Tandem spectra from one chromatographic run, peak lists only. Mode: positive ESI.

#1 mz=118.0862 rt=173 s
Mz = [118.088, 88.023]
y = [100, 26]

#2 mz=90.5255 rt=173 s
Mz = [79.021, 88.023]
y = [100, 94]

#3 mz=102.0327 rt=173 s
Mz = [88.020, 79.016, 97.030, 84.957]
y = [100, 58, 50, 43]

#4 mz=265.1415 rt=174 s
Mz = [265.139, 211.062, 223.895, 111.077, 111.041, 166.058, 249.112, 97.079, 207.101, 145.069, 112.937, 155.072, 221.122, 119.916]
y = [100, 32, 31, 27, 27, 25, 24, 23, 23, 22, 21, 20, 15, 14]

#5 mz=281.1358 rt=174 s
Mz = [281.134, 265.138, 229.950, 157.073, 260.046, 106.065, 165.055, 165.091, 179.089, 247.134, 197.008, 219.114, 221.024, 239.113]
y = [100, 49, 35, 34, 32, 31, 30, 30, 29, 29, 29, 27, 27, 27]

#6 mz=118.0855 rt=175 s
Mz = [118.085, 97.024]
y = [100, 29]

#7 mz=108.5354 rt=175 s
Mz = [98.513, 87.003, 94.011, 98.016]
y = [100, 19, 18, 13]

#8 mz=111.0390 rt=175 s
Mz = [87.002, 88.907, 88.004, 88.023, 109.039, 99.012, 97.026, 100.012, 108.018, 96.007, 97.984]
y = [100, 83, 58, 57, 55, 54, 52, 52, 45, 40, 23]

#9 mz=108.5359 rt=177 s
Mz = [98.511, 97.513, 96.011, 87.004, 88.505, 89.514, 90.141, 98.728, 98.696]
y = [100, 74, 41, 33, 31, 26, 19, 15, 9]

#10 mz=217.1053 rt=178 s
Mz = [217.102, 101.061, 165.093, 152.022, 75.934, 159.967, 111.041, 145.975, 170.994, 155.104, 181.122, 189.114, 107.085, 112.043]
y = [100, 40, 36, 31, 28, 28, 27, 27, 27, 26, 25, 25, 21, 21]

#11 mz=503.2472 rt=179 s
Mz = [191.143, 163.150, 285.998, 209.152, 107.083, 320.106, 371.004, 307.169, 181.049, 348.197, 483.101, 423.089, 149.134, 404.881]
y = [100, 73, 68, 67, 62, 58, 58, 56, 55, 54, 53, 52, 49, 49]

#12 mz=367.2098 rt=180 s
Mz = [367.207, 315.167, 180.022, 311.139, 181.896, 301.102, 311.104, 97.994, 329.085, 252.097, 261.118, 285.131, 186.078, 291.127]
y = [100, 63, 59, 59, 50, 48, 45, 43, 42, 42, 42, 41, 40, 39]

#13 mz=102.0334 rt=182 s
Mz = [88.023, 79.017, 89.027, 97.026, 102.036, 91.030]
y = [100, 46, 42, 41, 40, 35]

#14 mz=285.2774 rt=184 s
Mz = [285.277, 143.112, 185.117, 106.974, 193.091, 227.206, 153.125, 265.907, 225.149, 272.817, 132.108, 143.069, 203.146, 97.081]
y = [100, 39, 39, 37, 33, 33, 32, 31, 31, 30, 29, 28, 28, 27]

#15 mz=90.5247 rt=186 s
Mz = [88.023, 79.018]
y = [100, 70]

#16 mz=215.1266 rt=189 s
Mz = [151.076, 211.128, 187.118, 198.056, 197.080, 154.965, 100.024, 197.041, 173.958, 151.102, 169.084, 172.947, 138.875, 169.125]
y = [100, 79, 72, 68, 64, 58, 54, 52, 51, 49, 47, 47, 45, 45]

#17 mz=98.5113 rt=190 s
Mz = [80.990]
y = [100]

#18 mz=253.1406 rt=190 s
Mz = [253.140, 172.097, 201.136, 207.061, 221.042, 87.046, 205.083, 173.106, 113.021, 207.098, 217.117, 111.115, 190.017, 123.078]
y = [100, 30, 14, 12, 11, 11, 11, 11, 10, 10, 10, 10, 9, 9]

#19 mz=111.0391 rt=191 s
Mz = [79.073, 111.039, 97.028, 87.002, 88.022, 100.027]
y = [100, 99, 95, 89, 80, 65]

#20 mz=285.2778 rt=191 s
Mz = [261.040, 245.061, 263.077, 86.107, 106.042, 178.005, 273.112, 285.281, 156.101, 122.100, 108.089, 177.115, 192.023, 250.147]
y = [100, 65, 61, 57, 48, 41, 38, 38, 37, 37, 36, 35, 35, 35]

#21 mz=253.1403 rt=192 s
Mz = [253.140, 209.117, 220.077, 230.028, 177.007, 211.097, 172.095, 237.177, 213.004, 149.129, 190.991, 210.978, 234.183, 97.105]
y = [100, 21, 20, 19, 17, 16, 15, 13, 13, 9, 9, 9, 7, 7]

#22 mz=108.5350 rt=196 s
Mz = [96.009, 86.003, 97.028, 87.004, 89.003, 98.014, 77.995, 98.890, 90.947]
y = [100, 92, 90, 83, 83, 75, 73, 61, 34]

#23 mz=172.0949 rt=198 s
Mz = [130.986, 149.037, 150.027, 111.060, 162.030, 87.046, 172.099, 145.069, 150.014, 150.019, 89.939, 155.109, 130.071, 97.858]
y = [100, 96, 92, 88, 85, 83, 79, 75, 75, 74, 60, 49, 36, 32]

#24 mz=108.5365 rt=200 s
Mz = [87.005, 95.010, 98.011, 105.015, 96.008, 90.949, 97.892]
y = [100, 74, 61, 56, 54, 52, 21]

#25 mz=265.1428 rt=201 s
Mz = [219.005, 247.134, 189.081, 131.975, 191.035, 191.104, 202.891, 159.113, 229.149, 265.146, 175.145, 248.916, 209.114, 249.182]
y = [100, 90, 83, 82, 81, 70, 69, 66, 64, 61, 56, 56, 55, 44]

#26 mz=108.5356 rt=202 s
Mz = [98.511, 88.506, 85.367, 97.511, 97.024]
y = [100, 30, 18, 17, 11]

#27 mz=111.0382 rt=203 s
Mz = [96.007, 88.023, 91.009, 97.030, 99.012, 105.013, 106.028]
y = [100, 77, 68, 64, 21, 21, 15]

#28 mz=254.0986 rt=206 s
Mz = [254.100, 172.096, 195.098, 97.062, 149.098, 230.016, 157.123, 219.055, 243.048, 143.103, 235.161, 234.938, 140.904, 207.155]
y = [100, 90, 42, 40, 38, 38, 36, 36, 34, 34, 31, 28, 25, 25]

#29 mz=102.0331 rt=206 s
Mz = [88.024, 80.031, 97.029, 84.962, 92.082]
y = [100, 99, 94, 85, 18]

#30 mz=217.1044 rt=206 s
Mz = [217.108, 200.098, 155.067, 159.969, 194.937, 137.066, 123.082, 131.971, 201.117, 198.120, 157.138, 157.023, 166.922]
y = [100, 64, 53, 47, 45, 43, 41, 40, 36, 33, 30, 26, 5]

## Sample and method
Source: Homo sapiens
Acquired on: maXis
Study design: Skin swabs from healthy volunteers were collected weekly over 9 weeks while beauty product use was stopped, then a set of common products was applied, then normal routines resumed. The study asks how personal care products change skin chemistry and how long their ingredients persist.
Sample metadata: treatment: personal products before study; clinical group: healthy; time: week 0; material: skin swab, Foot; method: C18 positive ESI, maXis Q-TOF
Study: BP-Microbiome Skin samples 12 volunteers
